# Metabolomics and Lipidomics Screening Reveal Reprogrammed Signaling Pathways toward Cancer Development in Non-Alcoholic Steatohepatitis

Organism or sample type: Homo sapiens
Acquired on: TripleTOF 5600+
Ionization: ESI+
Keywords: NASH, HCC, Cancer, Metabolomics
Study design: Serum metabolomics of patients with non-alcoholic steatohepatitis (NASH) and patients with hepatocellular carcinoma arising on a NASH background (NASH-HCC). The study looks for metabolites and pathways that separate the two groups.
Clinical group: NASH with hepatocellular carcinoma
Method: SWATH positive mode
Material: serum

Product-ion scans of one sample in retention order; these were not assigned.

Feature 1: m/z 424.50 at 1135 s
[m=85.027 i=636; m=227.198 i=176; m=367.285 i=256; m=371.261 i=203; m=389.265 i=414; m=399.248 i=279; m=400.257 i=233; m=400.345 i=999; m=401.343 i=550; m=403.222 i=296; m=403.325 i=183; m=407.279 i=462; m=408.287 i=438; m=409.294 i=301; m=410.303 i=158; m=411.254 i=252; m=414.306 i=150; m=421.236 i=298]

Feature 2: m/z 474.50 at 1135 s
[m=184.073 i=762; m=241.068 i=518; m=341.018 i=966; m=371.210 i=611; m=417.305 i=540; m=419.320 i=606; m=429.088 i=523; m=435.314 i=526; m=445.120 i=999; m=445.332 i=472; m=446.118 i=472; m=447.346 i=572; m=451.350 i=475; m=457.299 i=490; m=459.331 i=927; m=461.320 i=930; m=463.337 i=671; m=465.247 i=767]

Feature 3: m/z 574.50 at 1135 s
[m=157.122 i=999; m=215.166 i=371; m=341.305 i=519; m=550.620 i=978; m=551.630 i=418; m=553.377 i=539; m=554.343 i=497; m=559.384 i=310; m=559.473 i=337; m=560.474 i=300; m=561.320 i=517; m=561.490 i=420; m=563.334 i=439; m=565.327 i=486; m=568.389 i=297; m=569.337 i=409; m=569.434 i=387; m=571.342 i=616]

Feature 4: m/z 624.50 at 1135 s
[m=341.306 i=137; m=355.074 i=281; m=356.071 i=93; m=600.460 i=108; m=603.411 i=113; m=605.339 i=92; m=607.374 i=147; m=610.189 i=418; m=611.188 i=307; m=612.187 i=235; m=613.181 i=142; m=615.435 i=194; m=616.183 i=100; m=617.445 i=117; m=619.386 i=999; m=620.393 i=467; m=621.380 i=278; m=622.400 i=119]

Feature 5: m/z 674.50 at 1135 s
[m=184.074 i=772; m=227.200 i=531; m=341.020 i=357; m=429.087 i=596; m=616.174 i=418; m=651.254 i=366; m=651.409 i=546; m=652.449 i=515; m=653.438 i=745; m=654.446 i=999; m=655.432 i=430; m=656.442 i=473; m=659.412 i=675; m=660.424 i=316; m=663.413 i=890; m=664.453 i=698; m=667.416 i=318; m=672.458 i=350]

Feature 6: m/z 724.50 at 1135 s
[m=184.073 i=846; m=185.076 i=98; m=682.472 i=79; m=701.565 i=203; m=702.555 i=104; m=703.580 i=999; m=704.582 i=528; m=705.580 i=123; m=708.498 i=105; m=709.438 i=126; m=710.425 i=86; m=711.359 i=69; m=712.486 i=75; m=718.528 i=89; m=719.411 i=181; m=720.406 i=102; m=721.406 i=81; m=722.508 i=73]

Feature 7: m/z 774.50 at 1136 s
[m=184.074 i=797; m=227.201 i=271; m=751.467 i=280; m=752.512 i=936; m=753.541 i=585; m=755.585 i=327; m=756.570 i=715; m=757.563 i=482; m=758.235 i=693; m=758.551 i=435; m=759.226 i=424; m=759.581 i=270; m=760.218 i=446; m=763.430 i=999; m=764.429 i=271; m=765.436 i=379; m=768.485 i=272; m=768.562 i=356]

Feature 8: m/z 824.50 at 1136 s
[m=332.333 i=409; m=801.446 i=328; m=801.522 i=353; m=804.522 i=420; m=806.562 i=383; m=807.454 i=678; m=808.446 i=383; m=809.506 i=472; m=810.496 i=319; m=811.482 i=999; m=812.554 i=562; m=813.342 i=448; m=814.562 i=282; m=816.551 i=360; m=817.660 i=385; m=818.527 i=513; m=819.507 i=436; m=820.592 i=464]

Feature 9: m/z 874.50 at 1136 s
[m=588.497 i=275; m=741.586 i=332; m=851.468 i=279; m=852.474 i=264; m=853.794 i=372; m=855.510 i=999; m=856.533 i=279; m=857.071 i=396; m=857.499 i=464; m=858.539 i=266; m=862.593 i=493; m=862.766 i=265; m=863.625 i=280; m=864.627 i=347; m=868.536 i=374; m=870.765 i=309; m=871.525 i=374; m=872.601 i=296]

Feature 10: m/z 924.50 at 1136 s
[m=750.326 i=839; m=806.323 i=576; m=810.317 i=906; m=874.261 i=749; m=884.198 i=602; m=900.562 i=686; m=901.551 i=729; m=905.548 i=610; m=906.247 i=727; m=906.605 i=884; m=907.260 i=808; m=909.535 i=693; m=909.641 i=917; m=915.545 i=997; m=916.182 i=696; m=918.592 i=657; m=920.273 i=999; m=921.504 i=618]

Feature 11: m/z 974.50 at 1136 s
[m=112.894 i=687; m=468.571 i=662; m=560.462 i=839; m=657.078 i=658; m=768.320 i=711; m=854.234 i=844; m=898.181 i=774; m=900.187 i=777; m=920.136 i=876; m=953.543 i=693; m=957.800 i=751; m=958.204 i=993; m=960.120 i=802; m=960.848 i=904; m=962.164 i=796; m=962.637 i=750; m=964.266 i=797; m=970.165 i=999]

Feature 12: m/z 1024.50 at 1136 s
[m=532.316 i=354; m=756.327 i=233; m=870.244 i=400; m=896.616 i=203; m=898.427 i=203; m=944.169 i=260; m=994.143 i=214; m=1000.514 i=214; m=1001.093 i=268; m=1001.620 i=214; m=1002.604 i=215; m=1003.516 i=378; m=1003.641 i=215; m=1007.609 i=999; m=1012.622 i=431; m=1013.333 i=431; m=1017.558 i=270; m=1018.748 i=216]

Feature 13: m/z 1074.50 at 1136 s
[m=1050.481 i=388; m=1051.597 i=691; m=1052.650 i=660; m=1053.055 i=500; m=1054.302 i=389; m=1054.834 i=413; m=1055.472 i=331; m=1057.530 i=859; m=1057.615 i=331; m=1060.639 i=801; m=1063.092 i=446; m=1064.819 i=279; m=1066.550 i=502; m=1067.616 i=447; m=1070.610 i=448; m=1071.509 i=999; m=1071.656 i=336; m=1072.506 i=335]

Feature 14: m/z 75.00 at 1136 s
[m=53.002 i=132; m=53.038 i=53; m=54.033 i=31; m=56.050 i=42; m=58.028 i=30; m=59.049 i=999; m=60.048 i=42; m=60.083 i=40; m=61.030 i=135; m=65.038 i=52; m=69.044 i=183; m=70.063 i=112; m=72.082 i=70]

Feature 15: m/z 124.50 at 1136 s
[m=55.055 i=65; m=56.051 i=66; m=58.065 i=679; m=59.049 i=378; m=59.072 i=203; m=65.039 i=102; m=70.067 i=62; m=72.083 i=169; m=73.066 i=271; m=77.038 i=123; m=91.056 i=150; m=93.058 i=85; m=106.068 i=61; m=114.091 i=64; m=118.087 i=999; m=119.090 i=85; m=120.087 i=70; m=121.030 i=112]

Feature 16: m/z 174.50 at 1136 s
[m=57.070 i=121; m=93.061 i=98; m=106.063 i=92; m=107.050 i=129; m=129.057 i=90; m=132.078 i=95; m=133.066 i=118; m=135.044 i=216; m=135.095 i=182; m=136.048 i=97; m=149.023 i=274; m=151.108 i=94; m=158.094 i=126; m=158.154 i=999; m=159.158 i=94; m=162.113 i=126; m=163.040 i=110; m=171.144 i=125]

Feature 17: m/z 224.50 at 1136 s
[m=55.053 i=188; m=57.069 i=169; m=77.037 i=199; m=91.053 i=253; m=93.067 i=196; m=95.084 i=214; m=121.099 i=165; m=129.068 i=184; m=131.089 i=208; m=149.022 i=647; m=159.063 i=296; m=161.096 i=180; m=165.054 i=260; m=205.158 i=999; m=207.171 i=192; m=215.133 i=189; m=219.172 i=222; m=220.178 i=301]

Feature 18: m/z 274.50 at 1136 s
[m=57.068 i=42; m=121.026 i=35; m=129.052 i=114; m=149.021 i=999; m=150.024 i=114; m=185.115 i=98; m=201.044 i=39; m=205.082 i=94; m=256.296 i=109; m=257.304 i=46; m=259.189 i=57; m=270.306 i=39]

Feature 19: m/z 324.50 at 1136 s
[m=58.064 i=150; m=91.052 i=471; m=112.893 i=98; m=113.057 i=105; m=119.086 i=60; m=131.073 i=78; m=147.080 i=263; m=163.075 i=164; m=240.270 i=999; m=241.273 i=251; m=249.183 i=61; m=281.245 i=84; m=303.171 i=71; m=304.299 i=267; m=305.298 i=80; m=307.247 i=92; m=313.238 i=161; m=317.114 i=83]

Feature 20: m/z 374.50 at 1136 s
[m=85.028 i=166; m=105.034 i=147; m=149.024 i=423; m=163.076 i=999; m=199.073 i=404; m=299.164 i=411; m=305.251 i=153; m=329.247 i=175; m=335.289 i=150; m=347.259 i=183; m=351.196 i=245; m=352.321 i=128; m=355.074 i=247; m=355.286 i=221; m=365.141 i=275; m=365.276 i=170; m=366.276 i=131; m=371.260 i=154]

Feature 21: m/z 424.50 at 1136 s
[m=85.027 i=879; m=227.199 i=232; m=357.280 i=265; m=367.286 i=326; m=389.267 i=417; m=393.305 i=204; m=399.245 i=363; m=400.340 i=999; m=401.343 i=541; m=403.225 i=219; m=403.315 i=223; m=405.315 i=288; m=407.274 i=264; m=408.287 i=424; m=409.293 i=417; m=411.256 i=310; m=417.310 i=310; m=421.230 i=355]

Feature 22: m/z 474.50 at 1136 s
[m=184.073 i=446; m=227.198 i=333; m=341.016 i=814; m=417.300 i=343; m=429.084 i=684; m=445.118 i=999; m=445.325 i=548; m=447.121 i=360; m=447.346 i=387; m=451.351 i=361; m=452.327 i=337; m=459.328 i=539; m=461.317 i=457; m=463.337 i=495; m=465.249 i=423; m=465.344 i=389; m=466.257 i=438; m=467.257 i=457]

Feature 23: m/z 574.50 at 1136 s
[m=99.080 i=281; m=157.122 i=999; m=215.165 i=492; m=341.302 i=588; m=550.627 i=913; m=553.342 i=321; m=557.390 i=397; m=559.408 i=279; m=559.473 i=418; m=561.317 i=717; m=561.494 i=405; m=563.332 i=419; m=565.338 i=450; m=566.369 i=322; m=568.391 i=420; m=569.328 i=485; m=569.443 i=274; m=571.353 i=511]

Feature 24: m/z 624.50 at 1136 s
[m=341.308 i=178; m=355.068 i=264; m=600.466 i=133; m=603.405 i=163; m=605.369 i=156; m=610.182 i=408; m=611.189 i=264; m=612.183 i=152; m=613.189 i=92; m=615.441 i=172; m=616.187 i=122; m=616.447 i=85; m=617.447 i=148; m=619.385 i=999; m=619.487 i=101; m=620.389 i=410; m=621.380 i=203; m=622.394 i=98]

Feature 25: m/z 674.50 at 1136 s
[m=184.072 i=999; m=227.199 i=656; m=429.088 i=741; m=430.089 i=501; m=616.179 i=424; m=637.419 i=583; m=652.446 i=618; m=653.433 i=870; m=654.440 i=971; m=658.429 i=423; m=661.414 i=834; m=662.421 i=548; m=663.440 i=594; m=664.453 i=879; m=665.406 i=709; m=665.480 i=539; m=667.531 i=412; m=671.369 i=654]

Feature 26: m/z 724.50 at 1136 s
[m=184.072 i=766; m=701.556 i=178; m=703.569 i=999; m=704.390 i=101; m=704.577 i=508; m=705.463 i=78; m=705.579 i=194; m=707.416 i=97; m=708.490 i=140; m=709.417 i=124; m=711.375 i=78; m=713.430 i=79; m=716.359 i=106; m=716.526 i=103; m=719.390 i=221; m=720.401 i=76; m=720.502 i=79; m=721.391 i=90]

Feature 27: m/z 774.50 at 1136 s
[m=184.073 i=835; m=751.611 i=379; m=752.514 i=522; m=753.527 i=382; m=756.552 i=999; m=757.550 i=422; m=758.212 i=820; m=758.549 i=371; m=759.227 i=513; m=760.232 i=653; m=762.575 i=359; m=763.425 i=771; m=764.445 i=489; m=767.520 i=631; m=768.472 i=425; m=768.541 i=593; m=769.480 i=426; m=770.476 i=413]

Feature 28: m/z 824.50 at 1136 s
[m=184.072 i=249; m=803.382 i=235; m=806.409 i=378; m=806.565 i=487; m=807.449 i=690; m=807.594 i=296; m=808.448 i=261; m=811.486 i=999; m=812.507 i=524; m=813.360 i=357; m=813.504 i=903; m=815.360 i=321; m=815.519 i=262; m=817.564 i=238; m=818.447 i=416; m=818.524 i=539; m=820.486 i=252; m=821.529 i=299]

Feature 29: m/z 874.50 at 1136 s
[m=577.514 i=232; m=851.482 i=385; m=852.487 i=240; m=853.755 i=315; m=855.502 i=999; m=856.507 i=344; m=856.556 i=199; m=857.524 i=450; m=859.453 i=241; m=860.464 i=232; m=861.426 i=199; m=861.512 i=292; m=863.454 i=240; m=864.593 i=284; m=865.622 i=211; m=866.420 i=190; m=866.576 i=241; m=872.545 i=275]

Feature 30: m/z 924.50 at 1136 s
[m=470.569 i=573; m=628.539 i=778; m=692.383 i=960; m=830.284 i=787; m=902.447 i=685; m=902.669 i=578; m=905.542 i=874; m=906.261 i=935; m=906.760 i=765; m=908.268 i=579; m=908.643 i=718; m=909.334 i=579; m=910.541 i=604; m=913.591 i=691; m=915.533 i=691; m=918.531 i=660; m=920.531 i=884; m=922.017 i=999]

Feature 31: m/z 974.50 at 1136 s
[m=618.443 i=623; m=678.393 i=486; m=882.208 i=493; m=900.194 i=498; m=902.210 i=595; m=916.153 i=599; m=954.560 i=744; m=955.239 i=513; m=956.725 i=899; m=958.111 i=710; m=961.545 i=579; m=963.249 i=999; m=963.529 i=717; m=963.671 i=515; m=965.503 i=648; m=967.562 i=523; m=969.030 i=646; m=972.579 i=518]

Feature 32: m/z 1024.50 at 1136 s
[m=112.891 i=572; m=956.114 i=484; m=1001.564 i=994; m=1004.594 i=596; m=1005.656 i=497; m=1006.542 i=497; m=1006.856 i=895; m=1007.580 i=601; m=1008.079 i=852; m=1008.633 i=896; m=1009.053 i=498; m=1010.646 i=996; m=1011.252 i=753; m=1013.562 i=499; m=1015.123 i=604; m=1015.433 i=999; m=1016.554 i=999; m=1020.453 i=500]

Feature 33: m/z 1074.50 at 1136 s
[m=1050.517 i=118; m=1051.587 i=344; m=1051.640 i=143; m=1052.477 i=166; m=1052.633 i=179; m=1053.473 i=189; m=1053.690 i=107; m=1055.610 i=309; m=1056.575 i=155; m=1056.701 i=142; m=1057.580 i=119; m=1057.679 i=118; m=1059.490 i=166; m=1060.446 i=237; m=1060.676 i=213; m=1067.658 i=144; m=1071.534 i=999; m=1072.521 i=408]

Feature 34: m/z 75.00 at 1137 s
[m=51.023 i=36; m=53.002 i=137; m=53.039 i=52; m=55.056 i=53; m=58.065 i=32; m=59.049 i=999; m=60.049 i=95; m=60.079 i=39; m=61.027 i=95; m=61.036 i=63; m=69.045 i=356; m=70.064 i=59; m=72.078 i=34]

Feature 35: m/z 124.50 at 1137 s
[m=55.054 i=64; m=58.065 i=655; m=59.049 i=395; m=59.072 i=109; m=65.038 i=175; m=67.056 i=93; m=72.080 i=82; m=73.064 i=109; m=77.039 i=105; m=81.068 i=74; m=106.065 i=64; m=108.079 i=125; m=114.092 i=107; m=118.086 i=999; m=119.089 i=95; m=120.080 i=106; m=121.030 i=170; m=122.097 i=117]

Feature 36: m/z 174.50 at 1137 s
[m=57.069 i=121; m=73.062 i=153; m=89.064 i=131; m=105.068 i=143; m=107.046 i=137; m=130.065 i=159; m=133.064 i=122; m=135.042 i=352; m=135.102 i=197; m=148.097 i=120; m=149.023 i=492; m=158.152 i=999; m=159.065 i=207; m=159.156 i=116; m=163.039 i=239; m=163.124 i=139; m=170.090 i=114; m=171.096 i=141]

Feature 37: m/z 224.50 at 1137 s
[m=69.070 i=209; m=73.063 i=187; m=79.053 i=184; m=81.067 i=194; m=91.052 i=197; m=93.069 i=239; m=119.082 i=172; m=141.002 i=198; m=149.021 i=999; m=159.064 i=386; m=167.093 i=185; m=173.076 i=242; m=205.156 i=916; m=213.158 i=195; m=217.108 i=278; m=219.173 i=378; m=220.179 i=333; m=222.112 i=194]

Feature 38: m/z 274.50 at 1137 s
[m=57.070 i=47; m=101.059 i=35; m=111.045 i=37; m=121.029 i=44; m=129.055 i=95; m=149.024 i=999; m=150.026 i=120; m=185.116 i=82; m=201.046 i=49; m=205.087 i=59; m=256.301 i=104; m=259.195 i=53]

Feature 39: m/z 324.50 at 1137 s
[m=58.065 i=188; m=91.053 i=637; m=92.056 i=76; m=112.895 i=101; m=113.058 i=88; m=131.075 i=57; m=147.079 i=181; m=163.074 i=194; m=240.268 i=999; m=241.270 i=292; m=295.228 i=63; m=301.134 i=57; m=304.298 i=247; m=305.252 i=85; m=305.307 i=82; m=312.329 i=115; m=313.238 i=140; m=317.113 i=72]

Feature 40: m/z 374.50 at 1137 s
[m=105.033 i=157; m=129.056 i=156; m=147.083 i=147; m=149.023 i=684; m=163.076 i=999; m=199.073 i=530; m=299.165 i=689; m=329.252 i=158; m=335.295 i=160; m=347.258 i=224; m=351.194 i=331; m=355.075 i=184; m=355.286 i=236; m=356.290 i=167; m=363.244 i=209; m=365.139 i=354; m=365.279 i=246; m=371.229 i=177]

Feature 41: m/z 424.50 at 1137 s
[m=85.029 i=931; m=227.199 i=234; m=367.286 i=250; m=371.257 i=192; m=385.310 i=229; m=389.265 i=405; m=399.250 i=226; m=400.253 i=193; m=400.342 i=999; m=401.341 i=478; m=403.227 i=207; m=403.319 i=244; m=407.281 i=246; m=408.286 i=485; m=409.285 i=373; m=413.243 i=296; m=419.306 i=207; m=421.233 i=212]

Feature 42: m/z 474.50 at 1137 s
[m=184.073 i=549; m=227.198 i=524; m=341.018 i=929; m=417.300 i=634; m=429.086 i=614; m=435.308 i=467; m=445.117 i=875; m=445.325 i=876; m=447.347 i=592; m=452.320 i=458; m=453.289 i=444; m=457.289 i=606; m=459.333 i=999; m=461.326 i=936; m=463.336 i=898; m=465.248 i=602; m=465.347 i=464; m=467.263 i=744]

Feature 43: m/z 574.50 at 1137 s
[m=157.123 i=999; m=215.166 i=382; m=341.304 i=469; m=517.386 i=349; m=550.630 i=878; m=551.633 i=333; m=553.391 i=371; m=559.477 i=484; m=560.310 i=257; m=560.468 i=290; m=561.317 i=424; m=561.488 i=506; m=563.328 i=604; m=564.440 i=397; m=565.339 i=465; m=568.391 i=298; m=569.316 i=762; m=571.347 i=366]

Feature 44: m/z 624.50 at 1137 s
[m=341.306 i=131; m=355.071 i=250; m=357.073 i=84; m=583.326 i=86; m=600.470 i=94; m=603.406 i=226; m=605.338 i=126; m=607.371 i=86; m=610.188 i=403; m=611.187 i=282; m=612.191 i=162; m=613.190 i=95; m=615.435 i=291; m=617.457 i=158; m=619.387 i=999; m=620.393 i=514; m=621.384 i=197; m=622.387 i=88]

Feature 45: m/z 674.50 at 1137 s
[m=184.073 i=974; m=227.200 i=474; m=429.087 i=508; m=650.374 i=391; m=651.469 i=383; m=652.429 i=999; m=653.442 i=593; m=654.441 i=862; m=655.302 i=347; m=655.426 i=443; m=656.431 i=467; m=658.434 i=371; m=659.431 i=512; m=661.417 i=397; m=663.422 i=515; m=664.465 i=494; m=665.428 i=948; m=674.506 i=378]

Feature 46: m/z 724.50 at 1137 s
[m=184.072 i=864; m=682.465 i=113; m=685.547 i=80; m=701.565 i=134; m=702.427 i=87; m=702.551 i=101; m=703.418 i=100; m=703.579 i=999; m=704.570 i=615; m=705.592 i=132; m=708.488 i=135; m=709.438 i=82; m=709.515 i=82; m=716.519 i=94; m=717.574 i=99; m=719.397 i=251; m=720.407 i=139; m=720.515 i=100]

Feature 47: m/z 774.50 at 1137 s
[m=184.070 i=919; m=750.563 i=308; m=752.504 i=400; m=755.089 i=295; m=756.554 i=619; m=757.561 i=344; m=758.219 i=999; m=758.553 i=458; m=759.227 i=517; m=760.229 i=595; m=763.427 i=586; m=764.247 i=320; m=764.510 i=299; m=766.552 i=439; m=767.489 i=358; m=768.523 i=416; m=769.473 i=415; m=770.508 i=360]

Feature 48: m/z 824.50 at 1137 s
[m=184.075 i=289; m=332.332 i=331; m=437.218 i=222; m=551.499 i=293; m=802.514 i=471; m=805.570 i=225; m=806.575 i=731; m=807.479 i=378; m=808.467 i=398; m=811.483 i=999; m=812.479 i=260; m=813.379 i=400; m=813.518 i=560; m=814.494 i=237; m=816.483 i=259; m=816.572 i=282; m=818.544 i=281; m=820.599 i=337]

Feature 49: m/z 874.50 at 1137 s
[m=437.221 i=278; m=577.526 i=320; m=603.555 i=233; m=674.393 i=197; m=851.482 i=263; m=853.466 i=193; m=854.604 i=221; m=855.496 i=999; m=856.501 i=389; m=857.505 i=584; m=858.529 i=556; m=859.557 i=472; m=861.490 i=361; m=862.641 i=266; m=867.494 i=308; m=868.452 i=250; m=869.498 i=222; m=872.531 i=225]

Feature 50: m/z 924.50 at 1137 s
[m=678.390 i=471; m=692.387 i=594; m=716.348 i=466; m=828.276 i=388; m=904.544 i=520; m=906.526 i=360; m=906.587 i=405; m=906.703 i=433; m=909.541 i=409; m=911.555 i=590; m=913.450 i=542; m=913.569 i=386; m=917.459 i=408; m=920.462 i=363; m=921.590 i=999; m=922.025 i=872; m=922.535 i=615; m=922.630 i=777]

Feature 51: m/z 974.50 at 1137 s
[m=468.570 i=372; m=618.438 i=370; m=886.244 i=443; m=920.153 i=451; m=951.251 i=815; m=951.643 i=408; m=952.564 i=430; m=953.164 i=459; m=954.996 i=357; m=955.532 i=686; m=959.479 i=381; m=962.658 i=513; m=963.558 i=892; m=964.578 i=741; m=965.496 i=999; m=965.602 i=407; m=966.535 i=360; m=972.141 i=412]

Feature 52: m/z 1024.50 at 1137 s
[m=112.894 i=442; m=742.552 i=409; m=946.162 i=384; m=1003.733 i=633; m=1004.688 i=396; m=1007.605 i=756; m=1008.604 i=437; m=1009.546 i=999; m=1010.561 i=318; m=1011.477 i=318; m=1012.699 i=398; m=1013.472 i=318; m=1013.890 i=637; m=1014.528 i=481; m=1014.632 i=318; m=1016.117 i=319; m=1018.614 i=560; m=1018.772 i=362]

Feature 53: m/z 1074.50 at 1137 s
[m=677.232 i=127; m=972.185 i=221; m=1050.582 i=211; m=1051.620 i=539; m=1052.450 i=147; m=1052.613 i=242; m=1053.614 i=190; m=1054.806 i=210; m=1055.543 i=116; m=1057.536 i=148; m=1058.654 i=147; m=1060.633 i=191; m=1061.647 i=169; m=1062.664 i=147; m=1068.576 i=190; m=1071.524 i=999; m=1072.489 i=193; m=1072.552 i=330]

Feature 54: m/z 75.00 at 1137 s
[m=53.002 i=135; m=57.057 i=66; m=59.049 i=999; m=60.045 i=106; m=60.080 i=69; m=61.028 i=135; m=65.040 i=51; m=69.045 i=133; m=70.064 i=102; m=72.083 i=36]

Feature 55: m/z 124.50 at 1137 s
[m=58.066 i=636; m=59.050 i=284; m=59.072 i=188; m=65.039 i=224; m=70.068 i=94; m=72.081 i=185; m=73.065 i=131; m=77.038 i=126; m=79.054 i=70; m=81.068 i=60; m=91.055 i=131; m=108.082 i=60; m=109.011 i=57; m=118.087 i=999; m=119.092 i=117; m=121.028 i=144; m=122.071 i=57; m=122.096 i=121]

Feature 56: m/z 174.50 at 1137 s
[m=73.065 i=195; m=89.058 i=162; m=102.092 i=206; m=130.068 i=160; m=133.062 i=195; m=135.042 i=354; m=135.114 i=167; m=149.022 i=398; m=153.080 i=134; m=158.094 i=166; m=158.152 i=999; m=159.091 i=143; m=159.155 i=173; m=161.093 i=169; m=162.107 i=200; m=163.037 i=170; m=163.118 i=161; m=170.095 i=260]

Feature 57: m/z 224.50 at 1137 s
[m=73.065 i=149; m=91.056 i=149; m=93.071 i=154; m=129.070 i=168; m=149.024 i=949; m=155.079 i=247; m=159.065 i=202; m=165.058 i=285; m=175.149 i=164; m=177.055 i=154; m=177.126 i=197; m=205.160 i=999; m=206.163 i=260; m=207.167 i=184; m=213.137 i=215; m=217.108 i=183; m=219.179 i=291; m=220.185 i=410]

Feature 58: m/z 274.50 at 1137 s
[m=57.070 i=55; m=111.043 i=51; m=121.029 i=39; m=129.054 i=130; m=149.024 i=999; m=150.027 i=162; m=185.118 i=116; m=205.087 i=74; m=256.300 i=157; m=259.196 i=56; m=270.280 i=32; m=270.315 i=40]

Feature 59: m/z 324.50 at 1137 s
[m=58.065 i=214; m=91.053 i=612; m=92.054 i=70; m=109.101 i=63; m=112.896 i=91; m=113.061 i=105; m=147.082 i=176; m=163.076 i=171; m=240.269 i=999; m=241.268 i=222; m=279.232 i=63; m=295.234 i=65; m=301.143 i=106; m=303.224 i=62; m=304.300 i=231; m=305.255 i=95; m=311.243 i=102; m=313.241 i=206]

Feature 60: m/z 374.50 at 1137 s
[m=149.022 i=631; m=163.074 i=999; m=164.076 i=161; m=199.071 i=483; m=299.160 i=584; m=305.246 i=210; m=329.243 i=175; m=335.287 i=161; m=347.259 i=207; m=351.194 i=343; m=352.319 i=175; m=355.071 i=360; m=355.281 i=226; m=363.246 i=174; m=364.252 i=170; m=365.139 i=215; m=365.273 i=185; m=369.222 i=259]
